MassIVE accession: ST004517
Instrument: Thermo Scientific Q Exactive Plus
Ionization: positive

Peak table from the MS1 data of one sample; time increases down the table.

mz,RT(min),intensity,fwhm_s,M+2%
102.055,1.28,4.1e6,3,-
88.039,1.28,4.0e6,3,-
353.137,1.28,4.0e6,2,-
245.077,1.28,3.4e6,3,-
289.139,1.28,3.3e6,3,-
215.103,1.28,3.3e6,3,-
286.097,1.28,3.2e6,3,-
140.034,1.28,2.8e6,3,-
244.082,1.28,2.2e6,3,-
138.043,1.28,2.1e6,3,-
273.084,1.28,1.8e6,2,-
158.092,1.28,1.7e6,3,-
168.113,1.28,1.6e6,3,-
269.161,1.28,1.6e6,3,-
87.026,1.28,1.5e6,3,-
112.039,1.28,1.5e6,3,-
215.139,1.28,1.4e6,4,-
188.092,1.28,1.4e6,3,-
275.124,1.28,1.4e6,3,-
256.129,1.28,1.3e6,3,-
148.097,1.28,1.2e6,3,-
151.058,1.28,1.2e6,3,-
296.099,1.28,1.2e6,3,-
403.134,1.28,1.1e6,3,-
164.074,1.28,1.0e6,3,-
110.035,1.28,1.0e6,3,-
307.186,1.28,1.0e6,3,-
255.134,1.28,9.9e5,3,-
195.113,1.28,9.7e5,3,-
246.145,1.28,9.3e5,3,-
114.055,1.28,9.2e5,3,-
154.038,1.28,9.1e5,3,-
110.060,1.28,8.6e5,3,-
318.129,1.28,8.3e5,3,-
259.129,1.28,8.3e5,3,-
324.111,1.28,8.3e5,3,-
240.087,1.28,8.0e5,3,-
226.071,1.28,7.9e5,3,-
302.134,1.28,7.5e5,3,-
159.113,1.28,7.0e5,3,-
312.111,1.28,7.0e5,3,-
246.127,1.28,6.9e5,3,-
107.070,1.28,6.9e5,3,-
349.160,1.28,6.5e5,3,-
270.097,1.28,6.5e5,3,-
226.144,1.28,6.1e5,3,-
276.108,1.28,6.1e5,3,-
198.076,1.28,6.1e5,5,-
286.140,1.28,5.9e5,3,-
201.123,1.28,5.8e5,3,-
260.124,1.28,5.8e5,4,-
156.077,1.28,5.5e5,6,-
188.115,1.29,1.9e6,4,-
375.224,1.29,7.5e5,4,-
121.051,1.30,8.4e5,3,-
213.123,1.32,1.2e6,9,-
182.045,1.32,1.1e6,4,-
172.060,1.32,1.0e6,4,-
371.145,1.33,2.1e6,4,-
98.512,1.33,1.7e6,5,-
200.103,1.33,1.5e6,5,-
385.160,1.33,1.2e6,5,-
318.119,1.34,2.5e6,5,-
143.070,1.34,1.7e6,4,-
161.081,1.34,1.3e6,5,-
260.197,1.34,7.3e5,5,-
125.060,1.34,6.0e5,5,-
115.050,1.35,1.6e6,5,-
91.054,1.37,3.7e6,5,-
95.049,1.37,2.0e6,5,-
363.155,1.37,1.8e6,3,-
233.149,1.37,1.8e6,5,-
195.123,1.37,1.8e6,37,-
268.104,1.37,1.5e6,5,-
240.180,1.37,1.2e6,9,-
103.054,1.37,7.6e5,15,-
107.049,1.37,7.3e5,7,-
183.078,1.37,6.0e5,4,-
205.118,1.38,2.3e6,4,-
264.090,1.39,1.9e6,5,-
272.124,1.39,5.3e5,5,-
142.123,1.41,1.7e6,5,-
176.092,1.41,7.2e5,5,-
497.197,1.41,6.1e5,5,-
226.118,1.43,3.0e6,5,-
232.129,1.43,1.5e6,5,-
318.129,1.43,9.1e5,4,-
132.095,1.43,8.7e5,8,-
246.145,1.45,2.2e6,5,-
189.123,1.46,4.3e6,5,-
262.038,1.46,2.1e6,5,4
286.139,1.46,9.6e5,8,-
294.118,1.47,3.7e6,5,-
276.108,1.47,2.2e6,5,-
226.155,1.47,2.0e6,5,-
425.212,1.47,7.2e5,4,-
206.102,1.47,6.3e5,5,-
132.098,1.48,3.2e6,12,-
132.097,1.48,3.1e6,12,-
213.979,1.48,7.0e5,6,-
132.093,1.48,6.3e5,3,-
87.093,1.48,5.7e5,5,-
202.144,1.50,8.5e5,5,-
162.055,1.50,5.9e5,7,-
269.088,1.51,3.5e6,5,-
220.081,1.51,1.0e6,5,-
129.102,1.51,9.1e5,5,-
138.091,1.52,1.9e6,6,-
219.134,1.52,1.8e6,5,-
209.102,1.54,7.8e5,37,-
334.160,1.54,7.7e5,5,-
151.061,1.55,2.1e6,6,-
241.154,1.55,8.8e5,24,-
233.113,1.56,4.4e6,5,3
127.050,1.57,3.3e6,5,-
315.177,1.57,7.4e5,6,-
229.118,1.59,2.1e6,6,8
294.154,1.60,2.7e6,16,-
230.113,1.61,1.6e6,6,-
217.155,1.61,1.5e6,5,-
340.196,1.61,7.3e5,13,-
264.144,1.61,5.5e5,28,-
133.099,1.63,1.4e6,7,-
261.144,1.63,1.2e6,14,-
86.099,1.63,7.2e5,3,-
160.097,1.63,5.3e5,9,-
220.118,1.64,1.5e6,24,-
257.113,1.64,9.6e5,8,-
268.104,1.65,2.9e6,6,-
153.066,1.66,1.4e6,8,-
228.159,1.66,8.5e5,7,-
253.093,1.72,9.1e5,10,-
182.067,1.74,2.1e6,7,-
88.076,1.75,3.9e6,29,-
254.160,1.75,1.2e6,28,-
184.060,1.75,1.2e6,7,-
215.139,1.75,7.9e5,8,-
203.139,1.76,6.5e5,7,-
88.076,1.78,4.3e6,4,-
155.082,1.81,6.5e5,8,-
151.097,1.83,4.4e6,7,-
196.154,1.83,3.9e6,6,-
168.123,1.83,1.4e6,7,-
89.060,1.84,5.4e5,16,-
153.041,1.86,2.2e6,5,-
182.102,1.86,9.7e5,7,-
165.076,1.86,8.9e5,7,-
210.134,1.87,1.2e6,8,-
434.189,1.91,1.7e6,6,7
153.041,1.92,3.4e6,5,-
88.077,2.00,1.1e6,3,-
89.079,2.08,2.9e6,9,-
204.087,2.08,5.7e5,9,-
208.060,2.12,5.5e5,50,-
100.076,2.18,4.3e6,16,-
293.116,2.20,1.2e6,7,4
101.060,2.23,2.6e6,9,-
182.092,2.25,5.6e5,8,-
217.155,2.33,1.4e6,8,-
173.128,2.34,1.9e6,8,-
100.071,2.37,5.8e5,7,-
103.054,2.40,1.1e6,4,-
167.056,2.44,2.3e6,11,-
132.102,2.44,1.7e6,141,-
100.072,2.48,9.7e5,10,-
215.139,2.51,4.1e6,34,-
103.054,2.51,2.5e6,6,-
279.101,2.51,2.4e6,8,-
173.165,2.52,8.8e5,9,-
103.054,2.56,3.2e6,3,-
127.050,2.56,2.6e6,9,-
145.133,2.57,9.6e5,23,-
199.144,2.61,4.3e6,9,-
127.050,2.64,4.2e6,7,-
91.054,2.65,8.3e5,12,-
98.512,2.66,2.7e6,80,-
113.964,2.66,1.5e6,101,-
120.076,2.66,7.2e5,8,-
158.961,2.67,1.2e6,226,-
328.139,2.67,5.9e5,14,-
118.086,2.68,3.5e6,175,-
131.049,2.71,2.5e6,10,-
88.076,2.71,2.4e6,46,-
107.049,2.71,1.6e6,12,-
149.060,2.71,1.6e6,10,-
91.054,2.71,9.3e5,6,-
167.084,2.71,8.8e5,10,-
331.165,2.71,6.8e5,5,-
101.079,2.73,1.8e6,6,-
139.982,2.75,6.0e5,213,-
219.134,2.76,9.6e5,9,-
98.512,2.80,2.5e6,111,-
191.091,2.85,1.2e6,11,-
255.145,2.90,1.3e6,10,-
238.119,2.90,8.8e5,9,-
246.145,2.94,8.8e5,9,-
260.161,2.97,5.5e5,8,-
203.139,3.01,1.4e6,8,-
160.097,3.06,5.5e5,10,-
233.150,3.20,6.8e5,8,-
